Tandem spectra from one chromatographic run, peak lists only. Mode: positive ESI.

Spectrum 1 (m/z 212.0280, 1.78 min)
169.9972:7 169.0003:9 167.9988:100 165.9832:19 137.0188:3 136.0250:37 135.0180:72 124.0252:26 122.0088:3 110.0215:8 109.0139:19 108.0065:11 102.0378:4 92.0530:8 90.0342:2 80.0534:3 77.0427:3

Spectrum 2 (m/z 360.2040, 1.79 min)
210.1322:3 132.0924:3 127.0426:2 120.0844:3 106.0768:13 105.0734:100 103.0579:16 91.0576:2 79.0578:11 77.0409:5

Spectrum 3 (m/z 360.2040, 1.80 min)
195.1073:2 193.1053:2 143.0884:3 106.0756:10 105.0734:100 103.0555:12 96.0880:2 84.0509:3 82.9345:2 79.0570:8 77.0420:7

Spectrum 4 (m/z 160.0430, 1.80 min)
140.0585:24 129.0754:18 128.0667:20 119.0919:18 116.0541:53 116.0050:16 115.0601:17 105.0791:28 104.0580:22 103.0563:23 92.0597:16 91.0539:100 89.0413:85 80.9366:33 79.0623:17 77.0514:25 77.0389:17

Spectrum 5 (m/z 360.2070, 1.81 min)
243.9128:3 228.1414:3 221.9305:4 217.1046:3 211.1153:4 203.0099:2 197.0291:2 185.0904:3 182.7912:2 181.1129:4 168.0834:3 167.0777:4 165.0710:2 131.0564:2 128.0190:2 126.0948:3 120.0847:6 113.0273:2 108.0854:2 105.0732:100 104.0606:3 103.0652:5 103.0572:14 97.0307:3 95.0926:2 91.0545:5 81.0383:2 79.0585:11 77.0429:11

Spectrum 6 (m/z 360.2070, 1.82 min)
332.1198:5 275.1612:3 262.1317:5 259.0929:3 247.0985:3 243.1035:3 228.1064:3 226.0795:6 218.0884:3 211.0913:4 210.1228:6 196.1097:4 188.0580:4 180.0773:6 178.0687:4 176.0255:3 171.0788:3 153.1333:5 150.0857:4 143.0841:4 132.0856:3 131.0897:4 129.0729:3 127.0584:5 116.0698:4 108.0566:4 106.0770:14 105.0742:100 104.0625:3 103.9138:3 103.0576:15 98.0642:8 91.0585:5 79.0583:7 79.0509:4 77.0468:10

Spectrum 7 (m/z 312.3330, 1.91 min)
282.3221:9 270.9058:8 266.2182:6 229.9454:6 205.1052:5 189.9528:6 185.9607:7 176.9584:9 173.9607:17 167.0707:6 163.0574:7 159.9445:18 155.9461:23 127.0602:6 126.9868:7 123.0311:10 122.0254:100 120.0828:8 112.0813:10 112.0467:15 112.0229:6 110.0323:5 109.0725:6 108.0503:5 107.0590:7 105.0742:7 95.0889:12 95.0542:8 94.0308:57 93.0736:9 86.0605:7 84.0475:7 82.0804:8 81.0723:10 77.0420:7 66.0360:14

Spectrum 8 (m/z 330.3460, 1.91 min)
313.3361:8 312.3299:14 294.3161:24 283.3042:20 282.3242:100 216.0704:6 211.8944:12 205.1526:8 199.1045:6 187.9603:7 181.0683:9 168.0708:11 154.0750:24 127.0560:9 127.0431:11 123.1160:8 123.0405:14 120.0808:11 119.0909:7 110.0935:9 109.1046:17 106.0622:17 105.0743:13 103.0519:18 99.9985:8 97.1026:13 95.0907:69 92.0549:12 84.0502:14 82.0725:13 81.0719:47 80.0522:8 79.0578:45 70.0704:12 69.0716:13 60.0476:8

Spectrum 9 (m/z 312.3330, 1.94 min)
233.9463:4 203.1133:4 201.9557:4 193.9369:3 187.9583:6 186.9576:3 185.9598:8 184.1074:4 179.0321:6 177.9491:3 176.9544:8 175.9539:11 173.9584:16 159.9414:3 157.9678:3 157.9449:6 155.9459:18 154.0519:3 149.9746:4 149.0489:3 142.0859:3 138.0943:4 132.0819:4 123.0294:3 122.0518:3 122.0271:100 112.0387:6 106.0676:3 98.0270:3 94.0319:77 91.0557:3 86.1013:5 83.9233:5 82.9309:3 80.9349:4 77.0424:3

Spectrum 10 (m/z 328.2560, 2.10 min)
245.9011:4 227.8913:8 211.8726:4 209.8774:48 190.9338:4 172.8694:4 150.9136:5 149.9088:3 139.0558:3 123.1241:5 123.1143:3 121.1008:4 113.9402:8 111.1221:5 109.1000:11 107.0882:13 107.0570:6 106.0522:100 105.0734:5 98.1040:7 97.1059:10 97.0694:7 95.0897:23 93.0727:21 92.0641:5 91.0585:11 88.0424:35 84.0963:4 83.0874:9 81.0731:25 79.0588:16 77.0368:3 70.0674:5 69.0711:7 67.0561:6 60.0467:6

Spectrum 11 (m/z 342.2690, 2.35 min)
278.2527:9 205.9814:5 166.0750:7 158.1254:5 149.9682:4 135.1241:5 133.1022:5 131.0835:4 123.1264:4 121.1041:5 120.0690:74 116.0755:5 112.0796:6 109.0994:8 107.0887:19 105.0680:8 103.0627:5 102.0580:100 100.0788:4 100.0396:5 98.0151:10 97.0624:14 96.0391:11 95.0890:16 93.0731:14 91.0568:13 88.0418:6 85.0312:3 84.0486:15 83.0922:5 81.0736:18 79.0567:15 74.0631:58 70.0680:5 68.0554:5 67.0579:8

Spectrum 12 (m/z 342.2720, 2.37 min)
226.1144:4 207.0995:12 194.1665:9 183.0286:7 156.9746:4 147.1261:6 137.1178:4 131.0909:4 126.9764:4 121.1072:7 120.0711:59 116.0787:4 110.0029:5 107.0873:8 103.0354:6 102.0843:4 102.0596:100 95.0894:21 93.1170:4 93.0813:5 93.0712:5 91.0583:6 85.1065:4 84.0471:16 83.0857:9 82.0682:4 81.0735:14 79.0582:7 77.0440:19 75.0635:4 74.0734:14 74.0630:47 69.0675:4 67.0575:10 56.0528:7 55.0557:6

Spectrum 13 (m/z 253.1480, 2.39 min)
223.0654:15 222.0403:19 213.0423:15 200.9254:9 194.0697:18 193.0586:10 190.0545:10 183.0861:12 181.9770:18 181.0944:62 180.0908:57 169.9206:11 167.0814:18 166.0861:18 165.0715:51 156.9659:35 156.0898:11 155.8183:22 154.0710:11 147.9516:13 141.0683:19 140.0700:20 138.9734:10 133.9179:12 133.0805:11 132.9067:10 121.0829:12 115.0597:52 108.0833:12 106.9477:17 98.0047:12 96.0887:11 92.0649:13 92.0589:12 92.0550:9 91.0574:100

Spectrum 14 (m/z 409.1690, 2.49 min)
362.1646:31 316.0684:31 289.1159:37 280.8138:35 268.9306:33 265.1072:28 264.8029:29 249.0045:29 239.9758:31 211.9143:34 211.1471:42 207.1144:39 196.1189:28 194.0176:31 189.0905:42 181.0172:47 177.0715:39 174.0954:28 167.1160:100 163.0812:28 144.0968:27 141.0887:27 141.0590:27 138.0647:34 137.0642:34 136.0215:28 135.0770:39 133.0368:39 132.0132:27 123.0273:31 121.1055:48 105.0774:42 102.0609:34 85.0687:29 84.0831:30 76.0452:43

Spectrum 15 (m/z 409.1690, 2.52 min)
409.1684:100 348.0209:25 328.8303:13 307.0544:8 306.0071:9 293.1555:7 289.2874:7 289.1052:18 288.8563:12 286.1520:7 283.8152:7 279.1731:7 256.0688:55 239.8017:7 224.1074:13 221.0780:8 212.1270:11 211.0810:8 205.9044:11 202.1305:15 200.9432:6 195.0729:11 169.1051:9 163.0175:7 161.1474:16 159.0850:29 159.0646:38 157.0867:8 136.0798:6 123.0936:7 109.0393:8 101.0243:7 95.0849:6 91.0505:8 88.0490:9 78.0451:8

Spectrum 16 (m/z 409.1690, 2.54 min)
409.1693:100 367.1032:7 328.8184:19 301.8337:8 298.8224:9 294.1773:8 289.1164:12 280.1156:6 270.9182:6 263.1072:12 252.1075:8 230.1446:6 209.9957:8 204.0979:6 199.1125:7 190.0741:7 170.1077:6 167.0822:17 162.1104:6 159.0951:6 146.0985:6 138.9716:6 134.0236:5 133.1107:8 131.0460:5 129.9066:7 120.9547:6 117.0681:18 114.0686:6 106.0838:6 100.1154:7 100.0539:5 96.0465:6 83.0504:7 81.0796:14 74.0607:5

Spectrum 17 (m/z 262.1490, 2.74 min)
262.1503:25 248.1275:4 247.1238:35 246.1189:100 232.1016:14 206.0855:4 205.0758:3 203.1348:12 202.1299:3 188.1113:6 187.1028:15 186.0968:15 173.0880:3 172.0816:2 146.0980:7 145.0941:2 145.0696:3 144.0835:2 130.0723:3 117.0712:2

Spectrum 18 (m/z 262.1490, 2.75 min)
262.1497:25 248.1282:2 247.1241:32 246.1182:100 232.1013:11 206.0858:3 205.0779:2 203.1346:14 202.1270:4 188.1133:2 187.1043:15 186.0955:9 172.0819:2 160.1193:2 146.1012:3 145.0933:3 145.0694:3

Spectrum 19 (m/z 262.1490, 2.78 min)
262.1501:31 248.1334:2 247.1259:36 246.1192:100 232.1049:16 206.0889:5 205.0788:3 203.1353:19 202.1314:5 188.1088:5 187.1033:15 186.0970:16 173.0865:2 172.0760:2 160.1161:5 146.1004:5 145.0710:3 144.0858:2 130.0680:4 91.0575:3

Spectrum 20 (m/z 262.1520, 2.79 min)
262.1482:36 248.1310:2 247.1248:41 246.1194:100 233.1064:5 232.1020:15 206.0945:5 205.1173:3 205.0812:5 204.1404:7 203.1333:15 202.1261:6 187.1015:27 186.0976:17 174.0942:2 173.0831:3 172.0810:4 160.1189:4 160.0786:3 146.0986:9 145.0912:5 145.0689:5 144.0824:2 133.1075:2 91.0545:8 77.0416:2

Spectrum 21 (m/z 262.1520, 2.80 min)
262.1498:39 247.1396:8 247.1215:27 246.1194:100 236.0672:2 232.1052:21 216.1447:3 206.0833:6 203.1349:12 202.1302:9 190.9991:5 188.1047:3 187.1061:25 186.1001:19 186.0828:3 184.0045:2 174.0932:3 172.0810:3 160.0762:4 159.0787:4 158.0600:2 153.0688:2 147.0912:2 146.0990:12 144.0985:3 144.0839:3 131.0561:3 118.0290:2 91.0566:4

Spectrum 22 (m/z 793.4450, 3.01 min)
793.4478:100 445.1919:1 391.2068:1 331.1770:1 285.9343:1 272.1558:2 233.1486:1 191.0853:1 139.0800:1 97.0657:1

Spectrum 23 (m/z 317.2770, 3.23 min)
276.9095:5 209.0917:6 206.9501:8 189.9382:5 181.1066:5 170.1985:6 147.9141:15 145.0832:26 144.0923:8 138.9690:5 137.1303:11 135.1277:5 131.1383:8 131.0877:7 130.0745:5 120.9529:10 114.0911:6 109.1067:46 102.0463:8 97.1040:24 97.0671:5 96.0910:22 95.0905:88 93.0764:9 91.0586:11 89.0654:6 88.0750:6 85.1042:18 85.0715:5 83.0885:10 81.0752:100 81.0676:19 71.0889:28 69.0766:18 57.0764:7 55.0453:6

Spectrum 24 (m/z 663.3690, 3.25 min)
663.3694:100 502.3197:1 501.3162:3 186.0790:1 130.0598:1

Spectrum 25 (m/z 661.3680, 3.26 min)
661.3654:100 602.7662:1 419.2324:1 347.1812:1 259.1237:1 243.1229:1 199.0984:1 186.0936:1 171.0607:1 155.0723:1

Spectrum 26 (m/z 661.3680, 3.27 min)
661.3691:100 501.3105:2 328.1537:1 214.1205:1 155.0702:1 106.0523:1

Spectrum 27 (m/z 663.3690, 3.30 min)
663.3686:100 501.3632:1 501.3100:3 487.3308:1 357.1551:1 316.1866:1 305.0653:1 248.1578:1 228.1453:2 179.0770:1 167.0687:1 155.0707:1 135.0279:1

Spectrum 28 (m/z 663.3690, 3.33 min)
663.3677:100 646.2955:2 587.4382:2 527.2073:3 501.2889:2 438.8578:2 395.0967:1 387.2089:1 379.2237:2 357.2220:2 317.1885:2 259.0779:4 257.1194:2 255.1137:1 249.2117:2 234.1137:1 222.1489:2 190.0662:2 185.0453:2 184.0678:1 182.1040:2 155.0829:2 152.0771:2 151.0991:2 151.0552:2 150.0537:3 133.1074:2 132.1062:2 132.0659:2 113.0562:2 111.1005:2 106.0555:3 101.0664:2 93.0817:3 91.0587:2 85.0281:2

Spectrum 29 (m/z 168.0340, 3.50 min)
154.0833:5 147.9185:4 137.1171:4 128.0650:9 125.0759:6 123.0303:15 122.0611:4 122.0286:82 115.0606:20 112.0534:4 102.0518:10 101.0409:10 96.9692:4 95.0392:4 94.0313:100 89.9452:5 88.9840:5

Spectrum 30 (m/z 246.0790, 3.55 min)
244.1922:8 234.1073:4 216.0901:4 201.1414:3 191.0026:3 190.9387:4 190.0935:4 189.0724:4 172.0205:5 168.9254:4 167.9281:20 166.9637:8 165.9295:5 151.1857:4 150.9195:8 149.9112:100 148.9262:4 148.0903:7 147.9191:21 147.1188:5 147.0225:8 138.9683:17 137.0671:4 133.0504:4 132.9058:43 130.9194:4 130.9117:4 124.0902:21 123.9632:9 122.0287:9 120.9510:3 106.0693:7 103.0567:3 94.0333:4 93.0439:4 88.0231:3

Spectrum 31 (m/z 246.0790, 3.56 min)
232.1167:4 210.0008:5 191.0959:8 191.0041:10 190.9359:9 167.9342:11 167.9227:36 166.9721:4 165.9306:4 156.0168:7 155.0771:4 150.9277:5 150.9186:11 150.1147:6 149.9119:100 149.0977:4 148.0929:7 147.9160:12 140.0279:4 138.9695:4 132.9064:72 130.9089:4 127.0568:3 126.0002:4 124.1226:6 124.0907:30 112.9565:4 109.1052:4 107.0555:4 94.0305:9 91.0552:22 80.0665:4 79.0561:4 78.9910:4 74.9263:4 60.9883:5

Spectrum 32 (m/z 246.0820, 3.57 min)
230.8918:5 230.1552:5 229.1089:6 228.0070:5 209.9936:5 207.0714:5 207.0393:5 206.0947:9 185.9406:5 178.0791:5 176.0769:5 172.1180:5 172.0128:5 168.1026:5 167.9250:55 165.9282:5 165.1225:23 152.0520:5 150.9197:17 149.9099:100 147.9143:9 132.9090:49 130.9089:5 128.0765:6 126.0659:15 124.0950:5 120.9607:19 115.0600:11 107.0676:5 105.9604:9 105.0700:5 94.0378:5 94.0306:14 85.0819:6 85.0343:5 70.0708:5

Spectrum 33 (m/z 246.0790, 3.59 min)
230.1144:4 210.9876:4 203.0833:6 202.0789:5 196.8545:8 190.9364:6 185.9279:4 178.0860:5 172.0142:5 168.9303:6 167.9225:61 151.0627:9 150.9223:36 149.9092:100 148.9533:4 147.9068:11 144.0864:5 138.9700:8 138.0170:4 133.0705:5 132.9094:53 130.9194:5 129.0396:4 124.0884:9 122.0314:4 122.0197:5 120.9576:13 113.0654:4 101.0126:4 97.0290:4 94.0292:11 83.0618:5 76.9963:4 70.0667:28 66.0323:5

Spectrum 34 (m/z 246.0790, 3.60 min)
229.0925:11 215.0785:6 209.9900:8 206.1143:6 202.1241:6 190.9326:15 189.0794:6 171.0055:7 168.9919:6 168.9273:19 167.0058:7 165.9167:11 150.9190:33 149.9102:100 148.9247:17 148.0901:7 147.9200:8 141.0791:9 132.9556:7 132.9069:90 129.0788:10 124.0919:34 122.9747:6 122.0235:7 120.9532:18 118.0735:7 116.0707:6 115.0581:8 107.0662:6 107.0590:15 106.0726:6 104.9615:26 100.0225:10 94.0676:9 94.0327:20 93.0677:7

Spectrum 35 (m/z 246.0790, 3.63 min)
242.9198:4 223.9029:4 209.9897:5 193.0887:4 192.9829:4 190.9371:6 171.0896:6 168.0078:5 167.9261:43 159.1029:5 150.9189:13 149.9108:100 148.9247:5 148.1187:6 148.0873:7 147.9143:5 145.0814:4 141.0515:4 138.9685:5 132.9085:47 130.9096:4 124.0890:21 122.0279:9 121.0811:5 120.9582:9 120.0878:12 119.0844:4 119.0039:5 110.0371:8 102.0045:5 93.0711:5 84.0923:5 83.0623:4 81.0700:4 67.0619:4

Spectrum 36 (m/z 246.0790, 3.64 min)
227.9992:4 219.0861:4 217.1056:3 190.9398:4 189.0800:4 189.0687:3 189.0329:4 186.9452:4 185.9374:4 181.1047:5 168.9306:7 167.9177:24 167.0667:13 165.9270:4 161.0966:4 150.9180:25 150.0561:3 150.0212:4 149.9103:100 148.0961:9 147.9151:8 147.0893:5 141.0806:3 140.0559:4 132.9076:39 130.9117:4 128.0637:4 124.0939:30 120.9577:11 111.9887:7 105.0764:3 104.9591:14 94.0323:14 93.0737:4 92.0598:4 78.9823:4

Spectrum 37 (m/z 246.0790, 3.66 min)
244.1021:3 233.0868:7 232.1254:3 219.0957:3 208.9459:3 190.9312:3 190.0807:3 185.9236:2 179.0368:2 175.9825:3 169.9335:3 168.0690:2 167.9205:18 166.9635:2 165.9245:3 150.9187:10 150.0243:4 149.9095:100 147.9159:8 146.1055:2 145.1188:3 140.0537:3 140.0204:2 138.9697:5 138.9585:4 132.9143:13 132.9032:19 130.9090:3 124.0920:14 120.9501:3 118.0687:3 107.0608:3 106.0403:3 103.0615:2 81.0766:2 63.0429:2

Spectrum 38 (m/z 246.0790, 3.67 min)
233.0906:7 228.0735:7 218.0968:6 214.0847:6 208.9423:12 201.0812:8 191.0947:11 167.9191:62 166.9668:7 165.0821:6 150.9198:37 149.9122:54 148.9343:7 148.9174:14 148.8198:5 138.9665:10 138.0033:5 135.8898:5 133.0589:23 132.9099:100 128.0596:11 125.0929:5 124.0911:29 107.0663:16 105.0741:6 100.1171:12 100.0242:6 98.0827:7 97.0643:5 96.0904:7 95.0540:5 91.0605:11 81.0744:7 79.0576:10 78.9872:7 72.9398:9

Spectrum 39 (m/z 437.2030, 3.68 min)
437.2051:100 396.8535:3 315.8970:3 304.1209:7 303.1321:11 299.0707:3 263.8390:4 222.9396:3 205.1576:6 195.1007:12 184.1368:5 178.0960:6 178.0783:3 169.0695:3 167.8284:4 165.0718:3 160.9200:3 159.0841:4 157.8993:3 155.1144:4 155.0929:4 153.0661:3 150.0969:3 149.0706:3 143.0928:4 130.0473:4 129.0749:8 124.0383:3 106.0755:4 105.0739:7 97.0332:3 95.0910:6 93.0715:5 91.0583:5 83.0925:3 61.0459:5

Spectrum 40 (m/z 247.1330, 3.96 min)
233.1406:9 211.0073:6 208.2074:5 175.9779:5 173.0123:5 168.9210:6 167.9214:100 165.9325:10 165.0693:6 158.0947:6 152.0649:6 151.9141:6 150.9142:26 149.9125:84 148.0885:5 147.9151:10 145.0549:15 138.9663:5 132.9092:92 130.9117:6 130.0680:11 124.0910:55 124.0619:6 122.0252:6 120.9594:57 110.9886:8 105.0733:6 104.1214:7 104.0687:5 94.0326:10 93.0725:6 93.0646:6 89.0411:8 88.0435:6 83.0642:5 81.0759:16

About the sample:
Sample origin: Bacillus velezensis and Rhizoctonia solani
MS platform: Xevo G2 Q-Tof
Preparation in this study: Extracts from agar cultures analysed by LC-MS on a Xevo G2 Q-Tof, centroid data; three injections per sample.
Setting: interaction zone
Treatment: co-culture with R. solani
Title: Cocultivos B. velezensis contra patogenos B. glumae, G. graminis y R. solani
